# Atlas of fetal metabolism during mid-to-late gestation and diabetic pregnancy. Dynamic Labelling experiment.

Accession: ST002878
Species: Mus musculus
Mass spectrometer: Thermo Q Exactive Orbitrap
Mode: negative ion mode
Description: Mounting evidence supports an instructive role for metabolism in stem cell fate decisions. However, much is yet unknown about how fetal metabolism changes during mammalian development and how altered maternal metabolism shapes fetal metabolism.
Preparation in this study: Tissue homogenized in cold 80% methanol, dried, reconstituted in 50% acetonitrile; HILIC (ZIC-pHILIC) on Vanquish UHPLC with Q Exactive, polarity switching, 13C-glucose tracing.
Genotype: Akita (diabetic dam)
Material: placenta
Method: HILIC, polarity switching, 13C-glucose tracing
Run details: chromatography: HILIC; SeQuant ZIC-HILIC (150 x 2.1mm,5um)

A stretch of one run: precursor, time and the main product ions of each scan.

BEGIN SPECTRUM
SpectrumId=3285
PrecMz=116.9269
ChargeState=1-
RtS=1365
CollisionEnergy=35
"mz","INTENSITY"
"60.992","2"
"73.028","10"
"90.008","7"
"99.007","2"
"99.924","21"
"116.927","100"
END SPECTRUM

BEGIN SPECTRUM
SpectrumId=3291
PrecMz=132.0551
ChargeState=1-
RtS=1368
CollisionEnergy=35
"mz","INTENSITY"
"64.018","20"
"65.013","29"
"67.029","20"
"67.951","16"
"68.994","20"
"82.040","20"
"91.029","93"
"92.012","20"
"92.024","28"
"106.040","100"
"115.919","27"
END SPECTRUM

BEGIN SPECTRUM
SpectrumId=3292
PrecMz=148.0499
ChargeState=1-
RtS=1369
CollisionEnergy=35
"mz","INTENSITY"
"65.997","27"
"81.044","21"
"94.028","23"
"95.856","18"
"106.040","100"
"107.023","29"
"121.028","22"
"122.023","22"
"122.034","55"
END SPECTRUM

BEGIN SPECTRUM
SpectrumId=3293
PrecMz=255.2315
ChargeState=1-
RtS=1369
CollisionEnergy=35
"mz","INTENSITY"
"236.908","5"
"255.232","100"
END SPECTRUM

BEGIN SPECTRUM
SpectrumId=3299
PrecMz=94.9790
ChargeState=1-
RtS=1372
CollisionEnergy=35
"mz","INTENSITY"
"76.968","100"
"94.979","40"
END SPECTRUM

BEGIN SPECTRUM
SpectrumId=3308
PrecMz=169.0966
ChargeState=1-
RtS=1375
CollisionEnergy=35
"mz","INTENSITY"
"67.934","3"
"71.012","7"
"125.096","6"
"142.040","4"
"150.969","8"
"163.046","4"
"169.097","100"
END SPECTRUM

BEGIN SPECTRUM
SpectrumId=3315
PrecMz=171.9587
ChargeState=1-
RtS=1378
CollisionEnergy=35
"mz","INTENSITY"
"65.994","100"
"96.958","34"
"111.031","20"
"145.038","19"
"166.088","19"
END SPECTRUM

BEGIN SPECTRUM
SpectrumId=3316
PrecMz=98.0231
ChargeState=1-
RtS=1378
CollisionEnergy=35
"mz","INTENSITY"
"51.008","1"
"58.903","1"
"79.972","1"
"98.023","100"
END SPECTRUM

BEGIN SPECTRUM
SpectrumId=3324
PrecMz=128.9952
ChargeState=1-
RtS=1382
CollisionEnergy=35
"mz","INTENSITY"
"54.366","32"
"65.013","100"
"68.147","35"
"82.440","37"
"88.347","34"
"89.013","42"
"91.188","43"
"94.094","36"
"108.242","35"
END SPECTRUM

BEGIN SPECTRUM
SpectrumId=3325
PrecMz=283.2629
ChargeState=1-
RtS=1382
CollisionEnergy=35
"mz","INTENSITY"
"274.936","1"
"283.263","100"
END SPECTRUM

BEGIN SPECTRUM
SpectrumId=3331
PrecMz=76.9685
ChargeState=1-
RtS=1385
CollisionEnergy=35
"mz","INTENSITY"
"58.970","1"
"59.966","1"
"76.968","100"
END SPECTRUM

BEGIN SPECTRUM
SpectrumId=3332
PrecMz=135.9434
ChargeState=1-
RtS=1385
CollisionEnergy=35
"mz","INTENSITY"
"109.940","100"
"135.943","68"
END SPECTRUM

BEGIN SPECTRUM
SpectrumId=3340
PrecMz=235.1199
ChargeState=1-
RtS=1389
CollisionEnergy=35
"mz","INTENSITY"
"84.070","2"
"121.039","14"
"176.940","2"
"177.091","29"
"179.118","5"
"194.951","6"
"207.137","7"
"217.087","4"
"217.109","6"
"218.094","21"
"220.096","7"
"220.145","21"
"235.119","100"
END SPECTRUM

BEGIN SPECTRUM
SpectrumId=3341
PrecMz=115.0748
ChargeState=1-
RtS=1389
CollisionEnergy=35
"mz","INTENSITY"
"56.994","5"
"59.984","21"
"71.012","14"
"71.049","16"
"104.073","6"
"115.075","100"
END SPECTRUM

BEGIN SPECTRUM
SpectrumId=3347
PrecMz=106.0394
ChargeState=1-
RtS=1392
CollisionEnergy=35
"mz","INTENSITY"
"56.948","2"
"60.965","2"
"64.018","10"
"65.013","14"
"106.039","100"
END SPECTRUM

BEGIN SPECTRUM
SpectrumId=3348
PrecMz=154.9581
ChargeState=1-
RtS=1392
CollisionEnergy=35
"mz","INTENSITY"
"111.044","3"
"136.948","2"
"154.958","100"
END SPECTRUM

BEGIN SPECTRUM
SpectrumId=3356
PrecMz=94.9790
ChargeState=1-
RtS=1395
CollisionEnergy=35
"mz","INTENSITY"
"76.968","100"
"94.979","41"
END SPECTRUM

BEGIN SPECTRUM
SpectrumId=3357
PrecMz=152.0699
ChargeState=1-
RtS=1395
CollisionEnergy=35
"mz","INTENSITY"
"56.919","30"
"69.954","32"
"79.956","100"
"86.945","38"
"152.070","92"
END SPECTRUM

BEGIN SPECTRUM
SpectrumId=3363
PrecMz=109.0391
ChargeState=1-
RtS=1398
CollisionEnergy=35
"mz","INTENSITY"
"54.195","45"
"55.760","45"
"57.419","43"
"83.048","61"
"91.183","100"
"96.073","64"
"102.342","51"
END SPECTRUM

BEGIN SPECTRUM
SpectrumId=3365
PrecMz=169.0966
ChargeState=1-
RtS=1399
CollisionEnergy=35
"mz","INTENSITY"
"67.010","3"
"71.012","6"
"125.096","5"
"140.070","6"
"169.097","100"
END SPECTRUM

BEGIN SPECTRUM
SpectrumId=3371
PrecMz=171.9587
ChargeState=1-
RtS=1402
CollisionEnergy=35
"mz","INTENSITY"
"65.995","100"
"65.998","18"
"72.896","22"
"149.112","22"
END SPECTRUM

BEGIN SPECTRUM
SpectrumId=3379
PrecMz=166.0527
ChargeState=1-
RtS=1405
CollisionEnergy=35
"mz","INTENSITY"
"79.956","34"
"80.964","2"
"166.053","100"
END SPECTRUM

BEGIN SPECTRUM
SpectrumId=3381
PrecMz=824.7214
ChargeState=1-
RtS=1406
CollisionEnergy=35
"mz","INTENSITY"
"82.958","21"
"115.104","25"
"376.924","22"
"506.828","43"
"612.797","100"
"718.768","40"
"780.801","25"
END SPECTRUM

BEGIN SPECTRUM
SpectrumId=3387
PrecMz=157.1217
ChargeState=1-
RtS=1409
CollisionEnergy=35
"mz","INTENSITY"
"51.053","2"
"61.948","2"
"85.968","2"
"87.975","2"
"94.991","3"
"113.059","9"
"134.972","5"
"157.122","100"
END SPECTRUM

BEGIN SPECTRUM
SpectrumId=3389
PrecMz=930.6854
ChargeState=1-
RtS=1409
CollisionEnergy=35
"mz","INTENSITY"
"67.614","24"
"85.236","24"
"91.184","100"
"108.798","25"
"125.061","25"
"184.393","31"
"229.368","26"
"718.753","69"
END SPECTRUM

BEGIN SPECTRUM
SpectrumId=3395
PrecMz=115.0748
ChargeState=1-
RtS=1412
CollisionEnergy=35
"mz","INTENSITY"
"59.984","18"
"71.012","23"
"71.049","10"
"104.005","5"
"111.979","5"
"115.075","100"
END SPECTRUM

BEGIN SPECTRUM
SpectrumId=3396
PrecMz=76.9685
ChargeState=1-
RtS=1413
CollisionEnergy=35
"mz","INTENSITY"
"58.970","1"
"59.966","1"
"76.968","100"
END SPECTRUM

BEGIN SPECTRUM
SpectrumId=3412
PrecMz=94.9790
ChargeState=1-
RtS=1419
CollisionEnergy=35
"mz","INTENSITY"
"76.968","100"
"94.979","51"
END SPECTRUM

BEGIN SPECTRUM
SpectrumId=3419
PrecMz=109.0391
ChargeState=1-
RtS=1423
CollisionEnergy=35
"mz","INTENSITY"
"50.187","84"
"70.429","81"
"103.238","100"
END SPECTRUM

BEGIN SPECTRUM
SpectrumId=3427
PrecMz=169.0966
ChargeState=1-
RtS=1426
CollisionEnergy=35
"mz","INTENSITY"
"56.953","2"
"71.012","4"
"125.096","7"
"140.070","4"
"153.852","2"
"169.097","100"
END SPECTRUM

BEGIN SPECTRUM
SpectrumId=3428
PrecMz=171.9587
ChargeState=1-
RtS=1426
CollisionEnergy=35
"mz","INTENSITY"
"65.995","100"
"152.041","21"
END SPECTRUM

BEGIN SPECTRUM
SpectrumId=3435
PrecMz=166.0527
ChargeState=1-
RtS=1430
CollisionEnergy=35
"mz","INTENSITY"
"79.956","35"
"80.964","3"
"166.053","100"
END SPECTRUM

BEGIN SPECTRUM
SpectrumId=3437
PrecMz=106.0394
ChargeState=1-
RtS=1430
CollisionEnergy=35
"mz","INTENSITY"
"64.018","10"
"65.013","9"
"71.876","2"
"98.999","2"
"106.039","100"
END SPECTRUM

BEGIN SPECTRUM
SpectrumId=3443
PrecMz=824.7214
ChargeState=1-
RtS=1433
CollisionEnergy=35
"mz","INTENSITY"
"58.944","15"
"74.908","16"
"92.975","16"
"170.041","19"
"273.800","19"
"366.134","18"
"402.895","21"
"506.826","42"
"612.799","100"
END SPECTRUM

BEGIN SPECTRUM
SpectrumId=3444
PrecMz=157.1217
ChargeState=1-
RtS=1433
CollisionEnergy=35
"mz","INTENSITY"
"113.059","13"
"129.053","2"
"130.040","3"
"134.971","4"
"157.122","100"
END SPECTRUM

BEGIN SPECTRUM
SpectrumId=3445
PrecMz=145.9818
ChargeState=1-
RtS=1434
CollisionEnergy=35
"mz","INTENSITY"
"50.330","89"
"51.111","85"
"66.462","95"
"92.208","100"
"97.179","85"
END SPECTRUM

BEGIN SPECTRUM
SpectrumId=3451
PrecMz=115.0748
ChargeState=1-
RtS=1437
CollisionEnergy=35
"mz","INTENSITY"
"59.012","5"
"59.984","12"
"71.012","21"
"71.049","16"
"97.879","6"
"115.075","100"
END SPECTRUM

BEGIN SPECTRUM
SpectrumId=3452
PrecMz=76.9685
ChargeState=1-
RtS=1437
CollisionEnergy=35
"mz","INTENSITY"
"59.966","1"
"76.968","100"
END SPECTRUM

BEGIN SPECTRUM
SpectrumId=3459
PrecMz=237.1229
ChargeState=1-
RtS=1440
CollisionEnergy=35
"mz","INTENSITY"
"88.060","1"
"193.133","14"
"237.123","100"
END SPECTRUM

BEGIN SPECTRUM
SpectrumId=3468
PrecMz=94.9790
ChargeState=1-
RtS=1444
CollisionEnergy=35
"mz","INTENSITY"
"76.969","100"
"94.979","52"
END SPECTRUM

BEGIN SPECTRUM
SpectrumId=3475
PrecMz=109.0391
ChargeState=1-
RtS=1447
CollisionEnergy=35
"mz","INTENSITY"
"51.989","48"
"56.805","50"
"74.465","48"
"77.689","52"
"85.128","51"
"91.185","100"
"92.061","54"
"107.045","59"
END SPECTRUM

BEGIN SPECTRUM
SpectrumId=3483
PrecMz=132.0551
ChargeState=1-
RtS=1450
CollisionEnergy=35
"mz","INTENSITY"
"81.045","4"
"89.915","4"
"106.039","6"
"115.919","100"
"125.892","4"
END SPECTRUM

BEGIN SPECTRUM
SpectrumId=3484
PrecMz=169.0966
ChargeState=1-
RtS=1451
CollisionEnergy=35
"mz","INTENSITY"
"71.012","6"
"76.069","2"
"80.921","2"
"103.975","2"
"125.095","5"
"140.070","3"
"169.097","100"
END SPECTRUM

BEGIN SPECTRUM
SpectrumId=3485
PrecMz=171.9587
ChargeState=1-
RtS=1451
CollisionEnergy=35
"mz","INTENSITY"
"65.995","100"
"79.931","53"
"104.050","49"
"114.099","45"
"126.986","52"
END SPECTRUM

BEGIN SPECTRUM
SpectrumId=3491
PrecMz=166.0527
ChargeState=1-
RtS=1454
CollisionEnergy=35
"mz","INTENSITY"
"79.956","34"
"80.964","3"
"166.053","100"
END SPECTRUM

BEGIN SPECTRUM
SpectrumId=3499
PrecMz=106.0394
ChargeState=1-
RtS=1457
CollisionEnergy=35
"mz","INTENSITY"
"52.892","1"
"64.018","11"
"65.013","9"
"67.407","2"
"77.858","2"
"91.184","6"
"91.189","2"
"106.039","100"
END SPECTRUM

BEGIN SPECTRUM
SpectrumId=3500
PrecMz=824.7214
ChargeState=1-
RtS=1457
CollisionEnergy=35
"mz","INTENSITY"
"62.072","13"
"233.204","19"
"506.831","22"
"612.792","100"
"648.640","18"
"718.757","25"
"760.207","18"
END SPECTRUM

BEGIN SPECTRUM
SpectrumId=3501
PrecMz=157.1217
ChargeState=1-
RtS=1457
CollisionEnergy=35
"mz","INTENSITY"
"67.009","2"
"71.099","2"
"113.059","12"
"130.040","3"
"134.972","5"
"157.122","100"
END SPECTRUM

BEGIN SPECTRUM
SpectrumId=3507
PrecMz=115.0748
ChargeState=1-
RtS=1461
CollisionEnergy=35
"mz","INTENSITY"
"59.984","8"
"71.012","18"
"71.049","21"
"104.013","4"
"115.075","100"
END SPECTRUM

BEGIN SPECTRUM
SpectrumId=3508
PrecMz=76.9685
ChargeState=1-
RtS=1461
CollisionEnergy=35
"mz","INTENSITY"
"59.966","1"
"76.968","100"
END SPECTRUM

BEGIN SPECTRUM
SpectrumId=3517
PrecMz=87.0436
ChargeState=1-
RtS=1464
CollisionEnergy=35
"mz","INTENSITY"
"55.008","3"
"71.217","3"
"87.044","100"
END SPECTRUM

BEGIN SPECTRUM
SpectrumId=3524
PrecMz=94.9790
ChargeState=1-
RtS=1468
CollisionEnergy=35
"mz","INTENSITY"
"76.968","100"
"94.979","54"
END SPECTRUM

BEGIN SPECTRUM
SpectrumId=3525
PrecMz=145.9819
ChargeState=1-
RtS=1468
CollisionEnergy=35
"mz","INTENSITY"
"50.992","71"
"53.948","65"
"56.994","78"
"72.047","75"
"79.934","74"
"81.989","100"
"85.922","77"
"144.023","85"
END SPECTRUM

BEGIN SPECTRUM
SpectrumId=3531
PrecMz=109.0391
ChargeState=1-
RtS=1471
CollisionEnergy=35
"mz","INTENSITY"
"59.231","74"
"66.867","71"
"91.183","76"
"91.188","100"
END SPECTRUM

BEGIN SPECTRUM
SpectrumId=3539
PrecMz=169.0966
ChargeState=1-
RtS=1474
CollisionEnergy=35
"mz","INTENSITY"
"62.918","2"
"63.079","2"
"68.013","3"
"71.012","5"
"82.028","2"
"125.096","6"
"169.097","100"
END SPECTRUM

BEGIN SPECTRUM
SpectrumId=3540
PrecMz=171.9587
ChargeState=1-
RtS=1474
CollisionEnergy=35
"mz","INTENSITY"
"60.516","21"
"64.864","20"
"65.222","19"
"65.802","20"
"65.995","100"
"70.288","21"
"71.771","21"
"79.264","23"
"95.280","24"
"112.054","23"
"142.314","20"
END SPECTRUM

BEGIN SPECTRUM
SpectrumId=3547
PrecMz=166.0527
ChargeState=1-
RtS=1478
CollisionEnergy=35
"mz","INTENSITY"
"79.956","35"
"80.964","3"
"166.053","100"
END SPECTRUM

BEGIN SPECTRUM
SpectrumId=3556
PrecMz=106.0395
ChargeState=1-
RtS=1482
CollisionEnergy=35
"mz","INTENSITY"
"58.018","2"
"64.018","6"
"65.013","11"
"85.905","2"
"106.040","100"
END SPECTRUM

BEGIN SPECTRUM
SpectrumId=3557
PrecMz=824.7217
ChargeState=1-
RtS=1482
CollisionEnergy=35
"mz","INTENSITY"
"435.049","19"
"506.831","31"
"612.792","100"
"692.060","18"
END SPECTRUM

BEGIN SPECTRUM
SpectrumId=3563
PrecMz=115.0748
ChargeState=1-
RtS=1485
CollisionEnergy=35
"mz","INTENSITY"
"55.017","4"
"57.063","4"
"59.984","16"
"71.012","19"
"71.049","11"
"115.075","100"
END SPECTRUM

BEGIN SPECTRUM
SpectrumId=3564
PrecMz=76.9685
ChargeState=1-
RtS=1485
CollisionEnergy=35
"mz","INTENSITY"
"59.966","1"
"76.968","100"
END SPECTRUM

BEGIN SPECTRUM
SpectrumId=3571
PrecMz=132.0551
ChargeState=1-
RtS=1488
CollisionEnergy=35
"mz","INTENSITY"
"51.910","7"
"63.888","8"
"106.039","8"
"115.919","100"
END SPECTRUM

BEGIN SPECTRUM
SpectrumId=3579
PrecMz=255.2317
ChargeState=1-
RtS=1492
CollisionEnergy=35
"mz","INTENSITY"
"166.053","2"
"255.232","100"
END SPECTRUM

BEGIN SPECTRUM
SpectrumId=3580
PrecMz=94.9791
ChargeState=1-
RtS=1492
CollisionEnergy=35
"mz","INTENSITY"
"76.968","100"
"94.979","54"
END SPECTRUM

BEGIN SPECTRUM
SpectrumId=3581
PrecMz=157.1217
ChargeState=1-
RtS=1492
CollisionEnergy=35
"mz","INTENSITY"
"87.007","2"
"113.059","13"
"113.095","3"
"134.972","5"
"157.122","100"
END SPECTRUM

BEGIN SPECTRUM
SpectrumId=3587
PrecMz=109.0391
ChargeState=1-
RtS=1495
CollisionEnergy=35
"mz","INTENSITY"
"62.391","87"
"74.866","87"
"82.854","100"
"91.183","86"
END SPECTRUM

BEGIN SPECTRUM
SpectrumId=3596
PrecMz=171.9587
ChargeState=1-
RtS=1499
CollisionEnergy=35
"mz","INTENSITY"
"65.995","100"
"75.597","20"
"107.104","22"
END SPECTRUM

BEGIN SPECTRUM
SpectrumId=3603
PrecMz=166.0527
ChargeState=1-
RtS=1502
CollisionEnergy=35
"mz","INTENSITY"
"79.956","34"
"80.964","3"
"166.053","100"
END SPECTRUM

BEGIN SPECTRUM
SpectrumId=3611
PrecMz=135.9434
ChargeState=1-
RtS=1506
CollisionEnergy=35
"mz","INTENSITY"
"109.940","100"
"135.943","75"
END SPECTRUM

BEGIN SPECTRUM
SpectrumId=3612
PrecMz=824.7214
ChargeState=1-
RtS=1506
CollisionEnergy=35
"mz","INTENSITY"
"77.940","14"
"165.124","19"
"188.937","28"
"261.239","15"
"300.246","15"
"363.918","14"
"400.865","25"
"432.075","15"
"436.870","15"
"506.830","52"
"612.793","100"
"697.495","19"
END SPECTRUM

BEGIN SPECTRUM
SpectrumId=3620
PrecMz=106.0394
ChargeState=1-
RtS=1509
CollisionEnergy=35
"mz","INTENSITY"
"57.966","3"
"64.018","9"
"65.013","11"
"104.085","3"
"106.039","100"
END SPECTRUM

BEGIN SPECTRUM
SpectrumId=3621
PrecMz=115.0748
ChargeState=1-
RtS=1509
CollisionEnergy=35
"mz","INTENSITY"
"59.984","17"
"71.012","18"
"71.049","17"
"73.039","5"
"75.988","4"
"85.972","5"
"90.952","4"
"115.075","100"
END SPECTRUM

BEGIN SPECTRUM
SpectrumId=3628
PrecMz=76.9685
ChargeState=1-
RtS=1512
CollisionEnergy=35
"mz","INTENSITY"
"59.966","1"
"76.968","100"
END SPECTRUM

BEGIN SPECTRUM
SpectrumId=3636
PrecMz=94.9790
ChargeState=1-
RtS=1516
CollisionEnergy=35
"mz","INTENSITY"
"76.968","100"
"94.979","57"
END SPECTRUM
